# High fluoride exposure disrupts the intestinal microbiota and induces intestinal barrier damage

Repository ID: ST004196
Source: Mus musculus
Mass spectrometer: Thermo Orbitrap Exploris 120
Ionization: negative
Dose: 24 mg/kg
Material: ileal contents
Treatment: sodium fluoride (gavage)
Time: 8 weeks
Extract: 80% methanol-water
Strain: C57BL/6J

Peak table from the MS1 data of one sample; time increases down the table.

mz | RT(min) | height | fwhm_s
561.3273 | 5.64 | 9.8e5 | 2
396.3110 | 5.65 | 6.8e5 | 2
675.2831 | 5.66 | 1.1e6 | 3
553.3372 | 5.66 | 6.1e5 | 2
543.2590 | 5.66 | 9.5e5 | 2
601.3373 | 5.66 | 7.2e5 | 3
581.3322 | 5.67 | 1.4e6 | 2
612.2600 | 5.67 | 1.3e6 | 3
530.3013 | 5.67 | 6.0e5 | 4
790.5589 | 5.68 | 1.0e6 | 2
437.2666 | 5.68 | 6.6e5 | 28
469.2948 | 5.68 | 5.6e5 | 2
640.2549 | 5.68 | 4.7e5 | 3
395.1521 | 5.69 | 3.3e6 | 2
331.2038 | 5.69 | 1.8e6 | 2
414.1261 | 5.69 | 1.4e6 | 2
591.4621 | 5.69 | 1.2e6 | 2
363.2142 | 5.69 | 1.0e6 | 2
456.0685 | 5.69 | 8.4e5 | 2
557.4414 | 5.69 | 7.7e5 | 3
117.9284 | 5.69 | 3.2e6 | 8
364.2482 | 5.69 | 1.3e6 | 2
443.1573 | 5.69 | 8.0e5 | 2
378.1494 | 5.69 | 6.4e5 | 3
623.3790 | 5.69 | 6.2e5 | 2
341.2324 | 5.69 | 4.8e5 | 2
239.0668 | 5.69 | 4.4e5 | 3
424.1549 | 5.69 | 4.3e5 | 3
578.3039 | 5.69 | 4.1e5 | 3
488.2468 | 5.69 | 4.0e5 | 2
101.9335 | 5.70 | 3.3e6 | 5
927.5822 | 5.70 | 6.0e5 | 2
388.2515 | 5.70 | 5.9e5 | 18
70.2616 | 5.70 | 4.1e5 | 1
442.2953 | 5.71 | 2.6e6 | 2
70.1503 | 5.71 | 1.3e6 | 3
699.3351 | 5.71 | 7.7e5 | 3
603.3527 | 5.71 | 7.3e5 | 2
542.2205 | 5.71 | 6.6e5 | 3
677.3539 | 5.71 | 6.0e5 | 3
667.3241 | 5.72 | 6.8e5 | 3
777.2780 | 5.72 | 5.0e5 | 3
637.3939 | 5.72 | 4.2e5 | 3
91.0035 | 5.72 | 2.6e6 | 6
529.3007 | 5.72 | 8.9e5 | 3
408.3109 | 5.73 | 1.3e6 | 3
594.4812 | 5.73 | 1.3e6 | 7
316.7783 | 5.73 | 7.2e5 | 41
725.3945 | 5.73 | 4.1e5 | 3
593.4776 | 5.74 | 3.3e6 | 8
319.2272 | 5.74 | 2.5e6 | 3
173.9258 | 5.74 | 6.3e5 | 15
129.9361 | 5.74 | 3.9e5 | 10
290.8531 | 5.75 | 4.0e5 | 15
381.2636 | 5.75 | 3.9e5 | 3
577.3010 | 5.76 | 2.4e6 | 3
475.3055 | 5.76 | 9.8e5 | 2
339.2532 | 5.76 | 5.3e5 | 2
383.2430 | 5.76 | 3.9e5 | 3
455.3158 | 5.76 | 4.4e5 | 2
327.1960 | 5.76 | 4.0e5 | 2
117.9284 | 5.77 | 3.0e6 | 1
507.2162 | 5.77 | 1.1e6 | 3
617.3685 | 5.77 | 8.5e5 | 2
314.1391 | 5.77 | 4.5e5 | 3
625.3429 | 5.77 | 1.7e6 | 3
355.2267 | 5.77 | 6.6e5 | 2
605.1526 | 5.77 | 5.3e5 | 1
271.2273 | 5.77 | 5.2e5 | 3
341.2114 | 5.78 | 6.2e5 | 2
563.2102 | 5.78 | 4.7e5 | 2
478.2927 | 5.78 | 1.0e6 | 3
512.2989 | 5.78 | 5.0e5 | 2
443.1727 | 5.78 | 4.5e5 | 3
381.3363 | 5.78 | 4.1e5 | 43
233.1542 | 5.79 | 1.4e6 | 3
279.7665 | 5.79 | 1.2e6 | 5
431.2911 | 5.79 | 4.4e5 | 2
100.9376 | 5.79 | 4.3e5 | 3
447.1682 | 5.79 | 4.2e5 | 4
479.3186 | 5.79 | 4.0e5 | 6
380.1650 | 5.79 | 3.1e6 | 3
800.5125 | 5.79 | 2.9e6 | 50
395.1732 | 5.79 | 2.8e6 | 2
98.9389 | 5.79 | 2.8e6 | 4
91.0035 | 5.79 | 2.6e6 | 7
510.2518 | 5.79 | 2.4e6 | 2
393.1364 | 5.79 | 1.9e6 | 2
116.9211 | 5.79 | 1.2e6 | 12
132.8999 | 5.79 | 9.8e5 | 3
205.8392 | 5.79 | 8.8e5 | 3
701.6076 | 5.79 | 8.5e5 | 2
617.4754 | 5.79 | 8.3e5 | 3
207.8363 | 5.79 | 7.9e5 | 3
738.5058 | 5.79 | 6.4e5 | 47
438.1707 | 5.79 | 6.3e5 | 3
695.4178 | 5.79 | 5.5e5 | 3
446.3011 | 5.79 | 5.3e5 | 2
949.6637 | 5.79 | 5.2e5 | 2
467.3131 | 5.79 | 4.9e5 | 39
540.2050 | 5.79 | 4.8e5 | 2
456.0496 | 5.79 | 3.9e5 | 5
422.1073 | 5.80 | 2.2e6 | 3
114.9338 | 5.80 | 2.2e6 | 44
135.8945 | 5.80 | 2.1e6 | 3
462.0777 | 5.80 | 1.5e6 | 3
697.4183 | 5.80 | 1.1e6 | 2
194.9054 | 5.80 | 6.2e5 | 3
495.0985 | 5.80 | 5.2e5 | 2
343.2476 | 5.80 | 4.6e5 | 2
493.2001 | 5.80 | 1.4e6 | 2
277.7696 | 5.80 | 1.4e6 | 6
818.5897 | 5.80 | 8.2e5 | 2
558.0093 | 5.80 | 5.2e5 | 3
100.9289 | 5.80 | 4.7e5 | 3
241.7930 | 5.80 | 4.4e5 | 5
560.0065 | 5.80 | 5.0e5 | 3
566.3451 | 5.81 | 1.9e6 | 3
445.1731 | 5.81 | 1.1e6 | 4
529.3007 | 5.81 | 8.9e5 | 3
378.2639 | 5.81 | 8.7e5 | 2
417.2747 | 5.81 | 5.2e5 | 2
633.3628 | 5.81 | 5.0e5 | 3
406.2954 | 5.81 | 4.8e5 | 3
454.0528 | 5.81 | 4.4e5 | 5
419.1404 | 5.81 | 4.3e5 | 3
381.2634 | 5.81 | 4.3e5 | 2
455.3156 | 5.82 | 5.1e5 | 2
526.1931 | 5.82 | 4.2e5 | 2
317.2115 | 5.82 | 4.0e5 | 3
426.2674 | 5.82 | 2.0e6 | 2
591.3532 | 5.82 | 7.5e5 | 3
313.2378 | 5.82 | 6.7e5 | 3
577.3737 | 5.82 | 4.1e5 | 3
537.3264 | 5.83 | 7.6e5 | 2
440.2797 | 5.83 | 3.3e6 | 2
464.2782 | 5.83 | 4.8e5 | 2
412.1104 | 5.83 | 4.2e5 | 3
116.9303 | 5.85 | 5.1e5 | 3
453.3004 | 5.85 | 1.4e6 | 2
457.2106 | 5.85 | 8.0e5 | 2
345.2427 | 5.85 | 7.2e5 | 4
499.3076 | 5.85 | 5.4e5 | 2
98.9389 | 5.86 | 1.7e6 | 1
620.3364 | 5.86 | 4.4e5 | 2
321.2430 | 5.86 | 4.2e5 | 4
567.3525 | 5.86 | 1.2e6 | 3
334.2381 | 5.87 | 2.5e6 | 2
358.2379 | 5.87 | 7.2e5 | 2
295.7356 | 5.87 | 4.6e5 | 12
453.2845 | 5.88 | 3.1e6 | 3
98.9389 | 5.88 | 1.5e6 | 1
607.3479 | 5.88 | 6.9e5 | 3
408.2742 | 5.88 | 7.9e5 | 2
173.9258 | 5.88 | 6.9e5 | 12
297.7326 | 5.88 | 5.9e5 | 12
366.2641 | 5.89 | 6.7e5 | 2
356.2352 | 5.89 | 5.1e5 | 2
256.8458 | 5.89 | 4.9e5 | 34
98.9390 | 5.90 | 1.7e6 | 3
651.3583 | 5.90 | 7.2e5 | 3
100.9371 | 5.90 | 4.9e5 | 3
565.2064 | 5.90 | 4.6e5 | 2
313.2741 | 5.90 | 4.3e5 | 6
343.2270 | 5.90 | 2.5e6 | 2
687.5194 | 5.90 | 8.7e5 | 6
414.2641 | 5.90 | 5.7e5 | 2
505.3005 | 5.91 | 1.2e6 | 3
290.8531 | 5.91 | 4.0e5 | 11
577.3737 | 5.92 | 2.8e6 | 2
314.1392 | 5.92 | 9.4e5 | 3
677.2986 | 5.92 | 5.3e5 | 2
635.4153 | 5.92 | 4.4e5 | 3
688.5229 | 5.92 | 4.3e5 | 5
367.3209 | 5.93 | 8.6e5 | 10
190.9281 | 5.93 | 8.5e5 | 26
416.2799 | 5.95 | 6.8e5 | 2
383.2906 | 5.95 | 4.8e5 | 2
579.3894 | 5.95 | 2.7e6 | 3
390.2641 | 5.95 | 7.3e5 | 2
402.2410 | 5.95 | 4.1e5 | 2
466.1894 | 5.96 | 2.0e6 | 2
679.3143 | 5.96 | 4.7e5 | 3
450.2675 | 5.96 | 9.9e5 | 3
243.1961 | 5.97 | 4.8e5 | 3
442.2952 | 5.98 | 1.3e6 | 3
369.2750 | 5.98 | 1.0e6 | 2
193.8152 | 5.99 | 1.1e6 | 28
348.2533 | 5.99 | 6.9e5 | 2
601.4094 | 5.99 | 5.4e5 | 4
98.9390 | 5.99 | 2.4e6 | 2
677.2986 | 5.99 | 6.7e5 | 2
192.9284 | 6.00 | 5.3e5 | 31
555.3430 | 6.00 | 6.0e5 | 2
518.1418 | 6.01 | 2.5e6 | 5
490.2954 | 6.01 | 1.1e6 | 2
207.8364 | 6.01 | 5.8e5 | 9
522.1355 | 6.01 | 7.3e5 | 4
417.2848 | 6.01 | 6.8e5 | 3
205.8393 | 6.01 | 6.1e5 | 8
